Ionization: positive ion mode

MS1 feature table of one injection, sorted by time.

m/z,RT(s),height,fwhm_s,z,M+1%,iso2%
463.2,3850,3.6e5,11,-,-,-
436.1,3850,3.5e5,57,-,-,-
471.5,3850,3.5e5,52,-,-,-
503.7,3850,3.4e5,44,-,-,-
680.2,3850,3.4e5,16,-,-,-
900.1,3850,3.4e5,16,-,-,-
721.7,3850,2.7e5,71,-,-,-
738.1,3850,2.4e5,71,-,-,-
506.0,3850,2.3e5,18,-,-,-
445.4,3850,2.2e5,23,-,-,-
823.3,3850,2.2e5,30,1,77,-
687.5,3850,2.2e5,21,-,-,-
694.3,3850,2.2e5,27,-,-,-
443.4,3850,2.2e5,18,-,-,-
761.0,3850,2.1e5,18,-,-,-
372.1,3850,2.0e5,68,-,-,-
730.4,3850,1.9e5,37,-,-,-
610.8,3852,3.3e5,32,-,-,-
789.6,3852,3.3e5,46,-,-,-
478.4,3852,3.1e5,16,-,-,-
797.6,3852,2.8e5,18,1,58,-
445.1,3852,2.8e5,37,-,-,-
507.6,3852,2.7e5,16,-,-,-
663.9,3852,2.7e5,38,-,-,-
508.5,3852,2.7e5,48,-,-,-
639.7,3852,2.6e5,27,-,-,-
555.1,3852,2.5e5,78,-,-,-
432.0,3852,2.4e5,37,-,-,-
467.1,3852,2.3e5,21,-,-,-
725.5,3852,2.1e5,37,-,-,-
468.2,3852,2.1e5,24,-,-,-
533.6,3852,1.9e5,15,-,-,-
458.8,3852,1.9e5,30,-,-,-
644.5,3855,3.8e5,29,-,-,-
660.2,3855,3.7e5,18,-,-,-
661.4,3855,3.7e5,35,-,-,-
613.3,3855,3.6e5,50,-,-,-
589.8,3855,3.5e5,51,-,-,-
639.1,3855,3.1e5,34,-,-,-
608.3,3855,3.0e5,40,-,-,-
406.6,3855,2.8e5,26,-,-,-
438.3,3855,2.7e5,46,-,-,-
736.0,3855,2.3e5,53,-,-,-
472.5,3855,2.3e5,37,-,-,-
474.5,3855,2.2e5,91,-,-,-
607.7,3855,2.2e5,18,-,-,-
737.4,3855,2.2e5,26,-,-,-
653.1,3855,2.1e5,15,-,-,-
716.7,3855,2.0e5,54,-,-,-
624.1,3857,4.2e5,58,-,-,-
591.1,3857,4.0e5,21,-,-,-
695.8,3857,3.9e5,21,-,-,-
435.6,3857,3.7e5,13,-,-,-
681.6,3857,3.7e5,30,1,62,-
603.7,3857,3.7e5,10,-,-,-
558.4,3857,3.6e5,22,1,49,-
645.7,3857,3.4e5,34,-,-,-
532.7,3857,3.1e5,26,-,-,-
498.9,3857,2.9e5,29,-,-,-
731.4,3857,2.8e5,19,-,-,-
807.3,3857,2.6e5,18,-,-,-
849.4,3857,2.2e5,22,-,-,-
418.4,3857,2.2e5,65,-,-,-
592.3,3860,3.9e5,21,-,-,-
439.1,3860,3.5e5,67,-,-,-
669.4,3860,3.5e5,38,-,-,-
548.3,3860,3.4e5,16,-,-,-
636.5,3860,3.1e5,19,-,-,-
774.6,3860,2.5e5,16,1,76,-
848.4,3860,2.1e5,15,-,-,-
490.5,3860,2.0e5,74,-,-,-
769.2,3860,1.9e5,89,-,-,-
482.9,3860,1.9e5,30,-,-,-
610.2,3862,3.8e5,25,-,-,-
679.4,3862,3.7e5,16,-,-,-
509.4,3862,3.5e5,14,-,-,-
587.1,3862,3.5e5,45,-,-,-
670.3,3862,3.3e5,35,-,-,-
757.9,3862,3.2e5,25,1,42,-
706.6,3862,3.1e5,24,-,-,-
864.3,3862,2.7e5,27,-,-,-
521.2,3862,2.0e5,38,-,-,-
673.0,3862,2.0e5,54,-,-,-
491.7,3862,1.9e5,51,-,-,-
666.1,3865,4.1e5,16,-,-,-
638.9,3865,4.0e5,35,-,-,-
652.0,3865,3.7e5,63,-,-,-
475.6,3865,2.7e5,16,-,-,-
570.7,3865,2.6e5,20,-,-,-
572.5,3865,2.6e5,30,-,-,-
719.8,3865,2.4e5,24,-,-,-
926.1,3865,2.3e5,19,-,-,-
462.4,3865,2.3e5,25,-,-,-
573.5,3865,2.3e5,50,-,-,-
455.8,3865,2.3e5,21,-,-,-
481.7,3865,2.2e5,58,-,-,-
444.3,3865,2.2e5,24,-,-,-
515.1,3865,1.8e5,32,-,-,-
527.1,3868,3.5e5,46,-,-,-
574.6,3868,3.2e5,24,-,-,-
